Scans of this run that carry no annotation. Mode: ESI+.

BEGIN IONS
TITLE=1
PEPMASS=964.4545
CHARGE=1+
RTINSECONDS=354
139.0389 999
163.0388 462
193.1222 141
211.1326 272
267.1584 97
283.0804 90
285.1703 341
301.0912 191
315.1599 126
327.1600 101
421.1633 93
447.1778 101
731.3452 105
749.3539 102
END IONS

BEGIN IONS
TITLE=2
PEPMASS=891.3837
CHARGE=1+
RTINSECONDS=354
201.0356 99
347.0936 314
363.0884 220
405.1377 83
463.1419 310
543.2004 87
547.2390 306
647.2533 92
689.2616 580
719.2762 104
758.3639 91
773.3567 277
789.3462 118
891.3821 999
END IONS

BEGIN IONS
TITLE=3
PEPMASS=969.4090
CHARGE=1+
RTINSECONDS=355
85.0537 38
469.2040 182
741.2700 100
746.9056 49
747.0179 67
831.3738 85
969.4087 999
END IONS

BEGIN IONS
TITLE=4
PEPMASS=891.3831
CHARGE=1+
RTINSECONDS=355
347.0952 240
363.0887 290
405.1400 134
463.1422 333
477.1649 95
547.2373 247
635.2544 123
647.2532 102
663.2792 87
689.2584 524
719.2755 106
773.3563 254
789.3593 120
891.3827 999
END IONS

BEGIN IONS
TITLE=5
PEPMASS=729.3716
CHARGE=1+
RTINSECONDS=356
64.9059 16
83.0008 18
97.0287 17
97.8594 17
283.0625 20
283.1510 29
337.3460 28
349.2621 19
469.2036 144
501.2293 202
729.3660 999
END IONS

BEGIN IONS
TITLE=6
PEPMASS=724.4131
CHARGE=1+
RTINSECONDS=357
81.0343 67
193.1223 295
211.1324 198
267.1588 999
285.1693 190
349.2163 49
367.2283 96
385.2357 108
433.2605 82
441.2649 47
459.2737 501
477.2845 335
END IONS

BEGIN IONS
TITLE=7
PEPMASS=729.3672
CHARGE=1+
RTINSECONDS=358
72.8813 7
219.7612 8
272.0374 7
283.1516 23
469.2054 157
501.2311 127
639.3071 11
729.3664 999
END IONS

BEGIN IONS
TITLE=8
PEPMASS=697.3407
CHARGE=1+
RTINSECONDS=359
73.9957 41
151.0526 50
262.2540 110
263.2557 63
337.3535 96
337.3869 78
429.4543 63
469.2039 399
523.4329 68
528.0473 53
643.6115 57
697.3362 999
END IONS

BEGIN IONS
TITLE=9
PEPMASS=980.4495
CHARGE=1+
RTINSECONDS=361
139.0389 999
163.0388 344
181.0495 57
205.0495 88
283.0808 63
301.0921 136
301.1647 218
313.0691 50
315.1586 86
327.1595 74
421.1647 66
447.1837 109
465.1896 77
765.3456 50
END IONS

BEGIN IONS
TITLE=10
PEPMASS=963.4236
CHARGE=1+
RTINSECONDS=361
139.0390 999
163.0391 358
205.0483 88
283.0808 125
301.0912 88
301.1646 222
315.1592 157
337.3434 97
337.3794 78
447.1836 88
465.1913 104
595.5042 68
745.8742 78
749.6562 68
END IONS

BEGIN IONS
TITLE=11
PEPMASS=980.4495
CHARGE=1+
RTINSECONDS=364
139.0389 999
163.0388 415
205.0490 81
301.0915 125
301.1649 273
315.1595 122
337.3390 92
337.3764 98
339.1599 77
447.1804 143
465.1919 108
708.2310 64
747.3397 76
784.9595 66
END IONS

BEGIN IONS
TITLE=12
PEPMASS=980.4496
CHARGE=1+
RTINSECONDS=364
139.0389 999
163.0389 422
181.0497 56
205.0499 120
283.0808 88
301.0916 176
301.1651 271
315.1593 124
327.1592 54
339.1599 59
421.1636 56
447.1810 93
465.1911 79
765.3466 51
END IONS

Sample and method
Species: Ochna multiflora
Mass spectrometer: Orbitrap Fusion
Study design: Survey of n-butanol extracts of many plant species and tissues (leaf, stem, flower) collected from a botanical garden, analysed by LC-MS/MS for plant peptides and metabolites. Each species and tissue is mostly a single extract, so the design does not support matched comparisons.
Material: leaf
Setting: botanical garden, adult live plants
Data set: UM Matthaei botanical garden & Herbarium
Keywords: Plant peptides
MassIVE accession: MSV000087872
